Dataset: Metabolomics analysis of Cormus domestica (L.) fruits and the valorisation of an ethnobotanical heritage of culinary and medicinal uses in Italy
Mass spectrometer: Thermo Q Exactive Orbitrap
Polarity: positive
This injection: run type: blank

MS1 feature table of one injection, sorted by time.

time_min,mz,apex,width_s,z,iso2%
1.13,177.112,7.9e5,33,-,-
1.13,199.096,7.2e5,96,-,-
1.14,153.054,1.6e6,3,-,-
1.16,178.122,1.9e6,4,-,-
1.16,139.039,1.2e6,3,-,-
1.19,149.002,2.4e6,324,-,-
1.20,127.075,3.0e6,4,-,-
1.20,153.054,1.5e6,2,-,-
1.21,217.106,4.4e5,3,-,-
1.24,127.075,2.8e6,2,-,-
1.24,153.054,1.4e6,2,-,-
1.24,185.974,4.4e5,71,-,-
1.27,131.070,2.3e6,180,-,-
1.27,84.044,1.7e6,71,-,-
1.27,271.190,4.8e5,47,-,-
1.27,175.134,4.4e5,48,-,-
1.27,99.080,2.5e6,153,-,-
1.27,129.054,2.2e6,142,-,-
1.27,102.055,1.1e6,277,-,-
1.27,129.127,6.4e5,70,-,-
1.27,136.112,4.3e5,45,-,-
1.29,317.305,1.0e6,3,-,-
1.30,217.106,6.2e5,8,-,-
1.31,132.102,9.8e5,175,-,-
1.32,153.054,1.7e6,6,-,-
1.32,189.112,5.1e5,172,-,-
1.34,127.075,3.0e6,2,-,-
1.35,164.980,4.4e5,69,-,-
1.35,217.106,5.6e5,4,-,-
1.40,127.075,3.0e6,4,-,-
1.40,139.039,1.6e6,23,-,-
1.40,143.143,4.6e5,66,-,-
1.44,148.097,7.6e5,151,-,-
1.44,214.252,6.3e5,40,-,-
1.44,132.065,5.4e5,178,-,-
1.44,168.123,4.4e5,24,-,-
1.44,223.096,4.4e5,78,-,-
1.45,217.105,4.9e5,3,-,-
1.51,153.054,1.5e6,5,-,-
1.51,270.279,4.7e5,53,-,-
1.51,362.211,4.6e5,5,-,-
1.53,155.143,6.5e5,140,-,-
1.53,213.148,5.1e5,178,-,-
1.53,217.106,4.8e5,8,-,-
1.55,127.075,2.6e6,1,-,-
1.58,217.106,5.5e5,6,-,-
1.60,196.154,1.4e6,66,-,-
1.60,302.305,4.8e5,87,-,-
1.62,113.107,2.4e6,46,-,-
1.62,153.054,2.0e6,17,-,-
1.62,139.039,1.4e6,3,-,-
1.62,171.102,1.3e6,312,-,-
1.62,269.211,1.2e6,86,-,-
1.62,222.098,1.2e6,46,-,-
1.62,134.081,1.2e6,130,-,-
1.62,229.179,9.2e5,86,-,-
1.62,206.121,7.5e5,96,-,-
1.62,171.065,7.5e5,60,-,-
1.62,146.081,7.2e5,159,-,-
1.62,181.086,6.6e5,76,-,-
1.62,213.112,5.9e5,156,-,-
1.62,227.127,5.0e5,78,-,-
1.62,149.059,4.7e5,111,-,-
1.62,311.294,4.6e5,92,-,-
1.62,171.138,1.7e6,76,-,-
1.62,223.169,4.5e5,46,-,-
1.62,419.315,4.4e5,21,-,-
1.66,143.070,2.2e6,99,-,-
1.66,153.091,2.0e6,295,-,-
1.66,139.039,1.7e6,7,-,-
1.66,235.169,1.5e6,188,-,-
1.66,193.158,5.7e5,19,-,-
1.66,217.106,5.3e5,14,-,-
1.66,225.148,5.2e5,144,-,-
1.66,230.089,4.3e5,19,-,-
1.66,141.091,2.9e6,338,-,-
1.66,157.086,1.5e6,135,-,-
1.66,213.185,8.1e5,128,-,-
1.66,113.096,7.8e5,126,-,-
1.66,207.174,5.9e5,156,-,-
1.67,229.199,1.7e6,75,-,-
1.68,317.305,7.9e5,9,-,-
1.68,272.258,7.2e5,154,-,-
1.68,259.147,4.9e5,134,-,-
1.71,127.075,3.1e6,3,-,-
1.76,313.310,5.5e5,137,-,-
1.76,127.112,1.7e6,144,-,-
1.76,371.101,1.0e6,75,-,-
1.76,197.153,6.6e5,97,-,-
1.77,122.974,1.0e6,149,-,-
1.78,97.101,5.0e5,8,-,-
1.78,177.163,4.5e5,7,-,-
1.83,121.032,5.6e5,55,-,-
1.83,195.138,5.0e5,205,-,-
1.84,133.049,9.5e5,135,-,-
1.84,217.106,6.0e5,5,-,-
1.84,160.133,4.8e5,180,-,-
1.87,190.987,7.7e5,97,-,-
1.88,182.985,5.4e5,156,-,-
1.88,304.256,4.7e5,45,-,-
1.88,175.025,4.4e5,81,-,-
1.91,317.305,8.3e5,5,-,-
1.91,217.106,6.4e5,2,-,-
1.92,115.112,5.6e5,95,-,-
1.94,217.106,5.5e5,10,-,-
1.95,139.018,9.4e5,143,-,-
1.97,127.075,3.2e6,4,-,-
1.97,219.159,4.6e5,52,-,-
1.98,110.060,7.3e5,500,-,-
1.99,76.076,4.4e5,3,-,-
2.04,225.221,4.6e5,32,-,-
2.08,139.039,2.0e6,22,-,-
2.08,143.081,5.4e5,228,-,-
2.08,303.232,4.8e5,103,-,-
2.09,121.966,8.5e5,71,-,-
2.09,121.007,6.4e5,208,-,-
2.09,116.972,5.6e5,123,-,-
2.10,85.065,9.5e5,112,-,-
2.12,167.963,8.6e5,130,-,-
2.12,131.950,5.3e5,216,-,-
2.13,217.106,4.9e5,3,-,-
2.14,98.984,1.0e6,245,-,-
2.16,89.071,4.5e5,108,-,-
2.17,113.059,3.1e6,200,-,-
2.17,411.398,3.0e6,100,-,-
2.17,145.049,2.8e6,141,-,-
2.17,281.247,2.7e6,86,1,-
2.17,103.039,2.3e6,105,-,-
2.17,113.023,2.1e6,136,-,-
2.17,153.054,1.9e6,33,-,-
2.17,253.216,1.7e6,109,-,-
2.17,267.268,1.6e6,62,-,-
2.17,241.216,1.6e6,145,-,-
2.17,227.200,1.5e6,168,-,-
2.17,269.247,1.5e6,107,-,-
2.17,199.169,1.5e6,234,-,-
2.17,297.242,1.4e6,67,-,-
2.17,235.205,1.1e6,117,-,-
2.17,265.252,1.0e6,86,-,-
2.17,148.039,9.6e5,211,-,-
2.17,81.070,8.9e5,174,-,-
2.17,211.169,8.9e5,108,-,-
2.17,251.164,8.8e5,144,-,-
2.17,179.106,8.7e5,164,-,-
2.17,115.086,7.4e5,223,-,-
2.17,243.195,7.2e5,86,-,-
2.17,185.081,7.1e5,123,-,-
2.17,135.044,6.9e5,159,-,-
2.17,167.070,6.6e5,91,-,-
2.17,217.106,6.1e5,5,-,-
2.17,397.403,5.7e5,13,-,-
2.17,195.174,5.7e5,78,-,-
2.17,141.127,5.7e5,145,-,-
2.17,180.086,5.3e5,111,-,-
2.17,413.417,4.7e5,62,-,-
2.17,140.070,4.7e5,103,-,-
2.17,251.185,4.6e5,173,-,-
2.17,272.230,4.5e5,73,-,-
2.17,369.351,2.2e6,116,-,-
2.17,327.289,9.6e5,178,-,-
2.17,289.273,8.3e5,18,-,-
2.17,369.371,5.5e5,62,-,-
2.17,293.224,4.9e5,48,-,-
2.17,332.244,4.7e5,5,-,-
2.17,223.133,4.5e5,59,-,-
2.18,317.305,7.7e5,10,-,-
2.19,166.086,4.8e5,62,-,-
2.23,159.969,1.6e6,117,-,-
2.23,263.237,6.5e5,69,-,-
2.23,113.964,5.6e5,83,-,-
2.23,169.960,5.2e5,127,-,-
2.23,419.315,4.5e5,38,-,-
2.27,159.013,3.0e6,185,-,-
2.28,317.305,6.0e5,12,-,-
2.29,211.205,5.3e5,48,-,-
2.29,133.101,4.6e5,13,-,-
2.30,121.065,1.4e6,138,-,-
2.30,89.060,1.2e6,214,-,-
2.30,107.052,7.5e5,100,-,-
2.30,111.023,6.0e5,108,-,-
2.30,221.153,1.8e6,133,-,-
2.31,412.401,8.6e5,91,-,-
2.31,223.063,6.0e5,202,-,-
2.31,181.158,5.3e5,172,-,-
2.31,139.039,1.9e6,22,-,-
2.31,137.059,1.8e6,208,-,-
2.31,317.268,1.4e6,162,-,-
2.31,237.221,1.0e6,104,-,-
2.31,209.190,9.1e5,157,-,-
2.31,119.085,9.0e5,315,-,-
2.31,125.023,7.2e5,88,-,-
2.31,225.184,5.6e5,110,-,-
2.33,279.232,8.4e5,86,-,-
2.34,119.019,1.9e6,204,-,-
2.36,153.054,1.6e6,4,-,-
2.40,214.988,4.4e5,110,-,-
2.41,324.217,7.7e5,214,-,-
2.44,153.054,1.6e6,3,-,-
2.46,130.965,7.6e5,230,-,-
2.47,114.055,1.7e6,197,-,-
